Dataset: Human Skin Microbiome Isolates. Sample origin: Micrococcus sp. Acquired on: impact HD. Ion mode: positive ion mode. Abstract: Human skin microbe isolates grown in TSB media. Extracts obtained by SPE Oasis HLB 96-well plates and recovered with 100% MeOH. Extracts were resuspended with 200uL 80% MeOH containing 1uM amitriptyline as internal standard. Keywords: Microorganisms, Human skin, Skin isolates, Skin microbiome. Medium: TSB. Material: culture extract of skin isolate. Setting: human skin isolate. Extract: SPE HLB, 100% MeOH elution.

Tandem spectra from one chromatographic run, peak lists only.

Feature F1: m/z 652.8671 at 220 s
116.0399 = 42
169.1097 = 52
227.0847 = 24
245.1064 = 23
310.1276 = 39
342.1714 = 50
381.2052 = 57
409.2013 = 100
410.2042 = 26
455.2600 = 48
508.2739 = 67
583.3235 = 71
584.3254 = 24
607.3440 = 22

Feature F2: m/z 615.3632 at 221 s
70.0267 = 39
116.0399 = 100
120.0508 = 50
183.1268 = 36
195.0923 = 33
211.1249 = 36
226.1001 = 37
227.0848 = 50
245.1123 = 41
342.1707 = 99
427.2632 = 35
455.2600 = 78
583.3226 = 83
584.3245 = 32

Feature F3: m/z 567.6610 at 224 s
70.0269 = 24
86.0610 = 33
118.0564 = 15
169.1096 = 100
170.1131 = 12
183.1268 = 18
197.1079 = 31
231.1525 = 31
338.1248 = 43
404.7200 = 14
409.2021 = 35
437.1982 = 42
510.8002 = 23
511.3009 = 12

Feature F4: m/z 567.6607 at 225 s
70.0266 = 22
86.0608 = 33
118.0557 = 14
169.1096 = 100
183.1264 = 19
197.1077 = 27
211.1250 = 10
231.1526 = 33
338.1248 = 41
409.2008 = 31
437.1968 = 41
438.1996 = 11
510.7994 = 18
511.2995 = 12

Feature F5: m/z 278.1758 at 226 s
91.0197 = 50
105.0377 = 58
117.0391 = 67
155.0600 = 39
178.0547 = 32
179.0620 = 38
191.0641 = 100
203.0651 = 31
204.0725 = 30
205.0804 = 57
218.0900 = 70
233.1146 = 78
251.0655 = 28
278.1758 = 33

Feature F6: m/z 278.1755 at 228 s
91.0192 = 46
105.0374 = 57
117.0396 = 62
155.0602 = 43
178.0544 = 30
179.0623 = 37
191.0636 = 100
203.0649 = 31
204.0722 = 35
205.0804 = 50
218.0894 = 67
233.1141 = 68
251.0648 = 38
278.1753 = 30

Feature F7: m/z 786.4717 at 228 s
70.0266 = 28
86.0610 = 48
183.1268 = 51
211.1246 = 58
231.1524 = 100
280.1515 = 24
324.2165 = 33
393.2423 = 44
421.2383 = 34
441.3016 = 66
478.2623 = 40
566.3178 = 31
566.8184 = 26
614.8443 = 25

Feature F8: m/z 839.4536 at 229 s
169.1096 = 20
227.0842 = 21
310.1274 = 16
381.2056 = 31
409.2013 = 79
410.2047 = 19
480.2777 = 24
489.2334 = 30
508.2734 = 100
509.2762 = 29
583.3228 = 55
584.3262 = 19
607.3444 = 45
608.3477 = 17

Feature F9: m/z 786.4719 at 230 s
70.0269 = 36
86.0606 = 73
183.1267 = 60
189.0652 = 83
211.1243 = 78
229.1366 = 29
231.1519 = 100
263.1243 = 48
280.1518 = 29
360.1841 = 53
393.2407 = 32
421.2353 = 41
441.3009 = 52
478.2615 = 36

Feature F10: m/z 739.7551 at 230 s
70.0265 = 21
86.0610 = 40
150.0318 = 43
189.0651 = 49
199.0869 = 30
211.1246 = 26
227.0846 = 69
263.1256 = 54
340.1763 = 19
342.1713 = 35
455.2603 = 35
489.2337 = 33
583.3229 = 100
584.3246 = 41

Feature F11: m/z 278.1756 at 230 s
91.0196 = 23
105.0374 = 28
117.0391 = 32
155.0598 = 17
191.0635 = 48
203.0647 = 17
204.0725 = 16
205.0568 = 36
205.0806 = 28
218.0894 = 27
233.0531 = 30
233.1137 = 30
251.0651 = 100
252.0692 = 17

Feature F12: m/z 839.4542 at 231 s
169.1101 = 23
227.0845 = 24
263.1264 = 16
310.1277 = 17
381.2054 = 37
409.2016 = 90
410.2047 = 22
480.2777 = 25
489.2332 = 31
508.2735 = 100
509.2762 = 29
583.3231 = 54
584.3255 = 19
607.3444 = 38

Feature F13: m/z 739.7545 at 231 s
70.0266 = 26
86.0610 = 43
120.0504 = 30
150.0319 = 39
189.0651 = 67
199.0869 = 31
227.0853 = 80
263.1256 = 67
340.1779 = 26
342.1717 = 38
455.2617 = 38
489.2328 = 34
583.3219 = 100
584.3247 = 45

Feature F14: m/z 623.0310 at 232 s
189.0649 = 28
289.9300 = 7
331.9434 = 13
351.9513 = 9
393.9621 = 23
413.9704 = 14
415.9655 = 14
455.9822 = 19
475.9896 = 23
477.9851 = 37
540.0039 = 100
541.0060 = 10
558.0145 = 29
623.0317 = 88

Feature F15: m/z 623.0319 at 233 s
189.0653 = 27
289.9286 = 7
331.9429 = 11
351.9500 = 8
393.9624 = 23
413.9701 = 14
415.9665 = 14
455.9828 = 20
475.9895 = 21
477.9849 = 40
540.0036 = 100
541.0054 = 10
558.0143 = 30
623.0322 = 97

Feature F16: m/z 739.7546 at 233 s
70.0265 = 30
86.0611 = 46
120.0512 = 31
189.0654 = 100
199.0874 = 24
211.1252 = 23
227.0835 = 48
229.1360 = 31
263.1250 = 64
583.3235 = 64
584.3272 = 27
718.3621 = 34
718.8625 = 31
736.4144 = 33

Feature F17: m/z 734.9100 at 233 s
70.0264 = 7
86.0247 = 10
86.0608 = 14
120.0501 = 9
129.0740 = 7
171.0521 = 7
189.0648 = 100
190.0677 = 11
211.1236 = 7
227.0852 = 10
229.1366 = 8
263.1238 = 17
583.3228 = 9
680.3969 = 7

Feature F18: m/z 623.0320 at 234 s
189.0648 = 14
331.9426 = 11
351.9503 = 8
393.9638 = 21
413.9697 = 14
415.9660 = 14
455.9821 = 19
457.9771 = 7
475.9884 = 22
477.9851 = 37
540.0037 = 100
541.0069 = 10
558.0154 = 32
623.0311 = 93

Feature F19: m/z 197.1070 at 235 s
70.0264 = 45
72.0410 = 13
98.0263 = 39
98.9416 = 13
100.0425 = 15
124.0825 = 42
124.9872 = 10
126.0489 = 6
141.1113 = 12
152.0383 = 6
153.0393 = 12
154.0479 = 100
169.1106 = 28
197.1065 = 28

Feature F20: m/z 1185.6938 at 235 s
189.0651 = 14
360.1826 = 14
431.2241 = 21
488.2468 = 16
573.3386 = 17
601.3334 = 46
602.3379 = 17
789.4187 = 65
790.4195 = 27
827.5082 = 19
884.5328 = 20
997.6118 = 51
998.6146 = 24
1185.6927 = 100

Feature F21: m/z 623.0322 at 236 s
189.0648 = 12
289.9291 = 8
331.9426 = 14
351.9505 = 9
393.9636 = 23
413.9696 = 16
415.9647 = 14
455.9821 = 21
475.9900 = 23
477.9851 = 39
540.0040 = 100
541.0068 = 10
558.0151 = 34
623.0314 = 93

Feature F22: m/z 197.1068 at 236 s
70.0266 = 37
72.0412 = 19
98.0259 = 43
98.9439 = 6
100.0419 = 16
124.0822 = 35
126.0489 = 8
127.0552 = 7
141.1116 = 12
153.0420 = 25
154.0474 = 100
155.0511 = 6
169.1102 = 30
197.1082 = 36

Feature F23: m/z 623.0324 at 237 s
189.0653 = 30
289.9302 = 8
331.9435 = 12
351.9503 = 10
393.9629 = 24
413.9702 = 14
415.9658 = 14
455.9822 = 19
475.9886 = 21
477.9851 = 38
540.0035 = 100
541.0052 = 10
558.0153 = 31
623.0316 = 89

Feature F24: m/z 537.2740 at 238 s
70.0264 = 37
84.0452 = 35
120.0507 = 39
129.0733 = 55
136.0477 = 30
166.0620 = 24
169.1094 = 38
197.1066 = 28
226.1369 = 33
240.1167 = 18
263.1244 = 100
264.1268 = 26
389.1741 = 22
535.3168 = 25

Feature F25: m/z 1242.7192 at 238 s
341.2094 = 11
426.2979 = 10
431.2202 = 10
488.2475 = 14
573.3362 = 18
601.3344 = 40
602.3384 = 16
771.4413 = 14
789.4176 = 54
790.4207 = 17
884.5262 = 10
1054.6343 = 30
1055.6406 = 14
1242.7161 = 100

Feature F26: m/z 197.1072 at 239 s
70.0268 = 48
72.0436 = 9
81.0331 = 6
98.0264 = 33
100.0432 = 7
116.9580 = 10
124.0826 = 37
137.0439 = 6
141.1105 = 14
153.0403 = 9
154.0480 = 100
169.1074 = 25
180.0787 = 6
197.1064 = 48

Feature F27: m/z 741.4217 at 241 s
183.1272 = 4
227.0994 = 12
231.1527 = 4
255.0968 = 52
256.1000 = 7
283.0936 = 100
284.0971 = 18
380.1518 = 87
381.1550 = 23
382.1580 = 3
465.2449 = 9
493.2405 = 21
494.2423 = 8
606.3278 = 4

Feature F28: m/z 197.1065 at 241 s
70.0267 = 41
72.0421 = 21
98.0266 = 32
100.0425 = 19
124.0828 = 47
125.0882 = 8
126.0040 = 9
137.0442 = 11
141.1107 = 15
153.0405 = 11
154.0474 = 100
155.0517 = 8
169.1100 = 41
197.1039 = 47

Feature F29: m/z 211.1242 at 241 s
70.0264 = 21
86.0606 = 16
98.0271 = 29
114.0605 = 10
138.1005 = 25
154.0480 = 26
167.0356 = 21
169.0516 = 100
183.1260 = 14
185.0477 = 10
192.0466 = 11
193.0546 = 95
194.0593 = 13
211.1245 = 34

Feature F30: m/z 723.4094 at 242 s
70.0267 = 28
86.0251 = 20
86.0609 = 28
120.0510 = 31
129.0735 = 31
136.0484 = 20
155.0552 = 24
171.0519 = 30
189.0650 = 79
255.0973 = 53
263.1235 = 26
283.0925 = 100
380.1520 = 82
381.1576 = 22

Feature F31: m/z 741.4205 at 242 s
86.0609 = 8
120.0505 = 6
211.1243 = 6
227.0991 = 13
255.0967 = 60
256.0998 = 7
263.1237 = 6
283.0941 = 100
284.0975 = 19
380.1520 = 83
381.1553 = 19
465.2448 = 8
493.2397 = 19
494.2427 = 7

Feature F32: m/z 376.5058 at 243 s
70.0266 = 10
84.0445 = 8
110.0384 = 18
120.0506 = 14
129.0734 = 20
130.9735 = 9
167.0358 = 26
185.0489 = 53
195.0352 = 10
213.0477 = 22
312.1019 = 14
330.1124 = 100
331.1167 = 25
356.2692 = 9

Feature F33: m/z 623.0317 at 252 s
289.9290 = 7
331.9423 = 12
351.9507 = 9
393.9625 = 23
413.9699 = 14
415.9645 = 12
455.9812 = 18
457.9767 = 6
475.9887 = 21
477.9845 = 39
540.0035 = 100
541.0067 = 11
558.0146 = 31
623.0319 = 97

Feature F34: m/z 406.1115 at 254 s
167.0485 = 9
205.0558 = 6
233.0531 = 8
332.1078 = 5
333.1158 = 7
334.1232 = 100
335.1259 = 30
345.1160 = 10
360.1060 = 8
361.1111 = 16
362.1190 = 25
363.1220 = 9
388.1005 = 10
406.1113 = 72

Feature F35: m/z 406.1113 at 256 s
167.0478 = 7
205.0565 = 7
206.0625 = 6
233.0520 = 9
333.1126 = 8
334.1227 = 100
335.1253 = 38
345.1142 = 11
360.1024 = 7
361.1113 = 17
362.1195 = 31
363.1223 = 12
388.0995 = 9
406.1116 = 78

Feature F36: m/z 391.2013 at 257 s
70.0256 = 2
84.0080 = 2
105.0372 = 2
110.0386 = 3
120.0507 = 2
129.0734 = 2
177.1055 = 3
197.1080 = 4
209.0441 = 3
247.0665 = 2
373.1782 = 4
374.1791 = 3
389.2125 = 10
391.2011 = 100

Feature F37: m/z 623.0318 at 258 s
289.9297 = 8
331.9432 = 12
351.9499 = 9
393.9626 = 24
413.9705 = 14
415.9652 = 14
455.9826 = 21
457.9775 = 7
475.9891 = 23
477.9851 = 37
540.0041 = 100
541.0060 = 9
558.0146 = 34
623.0321 = 89

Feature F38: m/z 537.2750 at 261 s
70.0258 = 31
84.0449 = 38
120.0512 = 35
129.0728 = 44
136.0480 = 29
169.1089 = 26
197.1066 = 23
217.1134 = 23
226.1370 = 38
245.1110 = 24
263.1234 = 100
264.1266 = 22
326.1641 = 19
535.3228 = 29

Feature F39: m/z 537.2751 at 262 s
70.0262 = 31
84.0454 = 32
120.0499 = 26
127.0587 = 20
129.0728 = 50
136.0486 = 34
155.0562 = 18
169.1098 = 34
217.1142 = 23
226.1376 = 31
263.1237 = 100
264.1279 = 23
389.1750 = 16
535.3214 = 38

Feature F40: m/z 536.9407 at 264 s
70.0268 = 42
84.0454 = 34
120.0505 = 26
129.0723 = 29
136.0488 = 21
169.1097 = 31
197.1084 = 15
226.1330 = 25
240.1145 = 18
263.1231 = 100
264.1281 = 18
280.1736 = 22
326.1573 = 14
535.3194 = 19

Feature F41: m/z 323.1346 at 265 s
84.0463 = 7
110.0412 = 8
121.0739 = 7
129.0749 = 6
130.9722 = 13
133.0719 = 7
148.9857 = 11
163.0846 = 7
165.0645 = 7
166.9995 = 8
179.0827 = 8
251.1084 = 26
289.2015 = 6
323.1345 = 100

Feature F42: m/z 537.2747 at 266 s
70.0267 = 44
84.0454 = 20
115.0560 = 17
120.0510 = 21
129.0730 = 51
136.0489 = 18
166.0617 = 16
169.1093 = 30
217.1152 = 18
226.1368 = 21
263.1238 = 100
264.1270 = 22
280.1732 = 43
535.3207 = 18

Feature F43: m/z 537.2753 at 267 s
70.0266 = 42
84.0452 = 24
120.0503 = 34
129.0737 = 41
136.0475 = 26
169.1097 = 49
197.1080 = 22
226.1368 = 36
263.1231 = 100
264.1242 = 21
278.1595 = 71
280.1742 = 74
389.1766 = 22
534.3785 = 29

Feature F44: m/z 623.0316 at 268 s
289.9305 = 8
331.9432 = 13
351.9506 = 10
393.9624 = 21
413.9707 = 14
415.9656 = 15
455.9824 = 20
457.9780 = 7
475.9899 = 23
477.9847 = 37
540.0037 = 100
541.0065 = 10
558.0150 = 31
623.0311 = 87

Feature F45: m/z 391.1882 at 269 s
154.9903 = 6
197.1080 = 7
211.0589 = 19
227.0556 = 9
318.1159 = 10
335.1203 = 19
336.1224 = 6
359.1598 = 34
360.1611 = 9
374.1820 = 81
375.1867 = 25
376.1806 = 6
389.2161 = 8
391.1878 = 100

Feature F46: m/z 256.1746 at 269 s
98.0261 = 100
98.9410 = 5
99.0120 = 25
99.0296 = 7
100.0426 = 9
101.0294 = 8
111.0127 = 10
121.0061 = 7
126.0254 = 36
127.0102 = 6
128.0395 = 6
130.9724 = 36
148.9854 = 15
166.9983 = 12

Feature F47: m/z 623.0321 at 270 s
289.9296 = 7
331.9433 = 12
351.9504 = 10
393.9635 = 23
413.9703 = 15
415.9666 = 14
455.9820 = 22
457.9786 = 7
475.9893 = 23
477.9847 = 39
540.0037 = 100
541.0057 = 11
558.0150 = 33
623.0315 = 95

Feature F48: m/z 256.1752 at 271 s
80.9980 = 8
98.0268 = 100
99.0101 = 25
99.0286 = 8
100.0437 = 14
110.0370 = 8
111.0133 = 9
116.9554 = 7
124.0435 = 8
126.0254 = 28
128.0410 = 9
130.9730 = 27
148.9862 = 21
229.0394 = 10

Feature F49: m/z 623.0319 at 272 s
289.9296 = 9
331.9433 = 14
351.9502 = 10
393.9628 = 26
413.9695 = 15
415.9659 = 15
455.9823 = 21
457.9785 = 6
475.9899 = 24
477.9852 = 38
540.0043 = 100
541.0059 = 9
558.0154 = 35
623.0316 = 91

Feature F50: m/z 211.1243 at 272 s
70.0267 = 43
86.0609 = 30
98.0262 = 68
114.0594 = 43
127.0573 = 12
130.9731 = 10
135.0040 = 11
138.0990 = 72
153.0421 = 15
154.0481 = 85
155.1292 = 10
183.1264 = 38
194.0947 = 15
211.1238 = 100

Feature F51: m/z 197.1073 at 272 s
70.0266 = 39
72.0429 = 15
98.0266 = 44
98.9401 = 8
100.0433 = 10
111.9958 = 7
124.0820 = 27
126.0481 = 6
137.0439 = 11
141.1120 = 17
153.0421 = 20
154.0479 = 100
169.1094 = 37
197.1065 = 21

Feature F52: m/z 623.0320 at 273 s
289.9301 = 7
331.9424 = 11
351.9503 = 8
393.9633 = 21
413.9704 = 13
415.9653 = 12
455.9819 = 19
457.9790 = 7
475.9891 = 21
477.9844 = 37
540.0037 = 100
541.0079 = 9
558.0153 = 32
623.0312 = 90

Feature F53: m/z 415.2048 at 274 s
70.0262 = 3
91.0198 = 6
103.0211 = 2
107.0534 = 11
117.0391 = 2
119.0550 = 100
120.0572 = 12
129.0721 = 6
133.0381 = 4
135.0531 = 17
136.0563 = 3
169.1084 = 2
186.1002 = 2
226.1375 = 3

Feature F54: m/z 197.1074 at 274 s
70.0273 = 32
72.0427 = 17
95.0154 = 31
98.0267 = 37
98.9416 = 9
100.0440 = 7
120.9987 = 28
124.0826 = 44
141.1108 = 11
153.0393 = 17
154.0481 = 100
169.1086 = 21
195.0919 = 7
197.1072 = 38

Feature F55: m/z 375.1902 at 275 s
154.9905 = 5
179.0298 = 9
195.0627 = 5
211.0591 = 19
287.0970 = 4
302.1211 = 7
319.1245 = 12
343.1627 = 68
344.1659 = 19
345.1628 = 4
358.1866 = 98
359.1900 = 28
360.1872 = 6
375.1901 = 100

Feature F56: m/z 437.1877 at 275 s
110.0398 = 3
343.1629 = 2
358.1868 = 5
375.1903 = 11
376.1952 = 3
397.1726 = 100
398.1769 = 22
399.1757 = 4
412.1756 = 3
415.1850 = 24
416.1881 = 3
421.1805 = 7
421.6828 = 3
437.1872 = 34

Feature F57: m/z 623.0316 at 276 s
289.9296 = 7
331.9434 = 13
351.9503 = 8
393.9630 = 23
413.9697 = 16
415.9656 = 12
455.9819 = 20
457.9782 = 6
475.9895 = 22
477.9852 = 40
540.0040 = 100
541.0065 = 10
558.0155 = 31
623.0318 = 95

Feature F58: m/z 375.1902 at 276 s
154.9904 = 5
179.0294 = 10
195.0623 = 6
211.0590 = 19
287.0966 = 4
302.1209 = 7
319.1247 = 12
343.1625 = 73
344.1659 = 20
345.1630 = 4
358.1866 = 100
359.1899 = 29
360.1866 = 6
375.1900 = 99

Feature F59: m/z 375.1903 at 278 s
154.9903 = 5
179.0297 = 9
195.0622 = 5
211.0588 = 20
287.0966 = 4
302.1209 = 8
319.1244 = 12
343.1626 = 72
344.1657 = 20
345.1624 = 4
358.1866 = 100
359.1899 = 30
360.1869 = 6
375.1900 = 96

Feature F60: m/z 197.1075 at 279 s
70.0267 = 50
72.0409 = 7
98.0263 = 54
111.9966 = 10
116.9546 = 6
124.0822 = 26
126.0482 = 7
141.1116 = 14
151.0938 = 5
152.0823 = 6
153.0405 = 8
154.0476 = 100
169.1092 = 27
197.1077 = 36
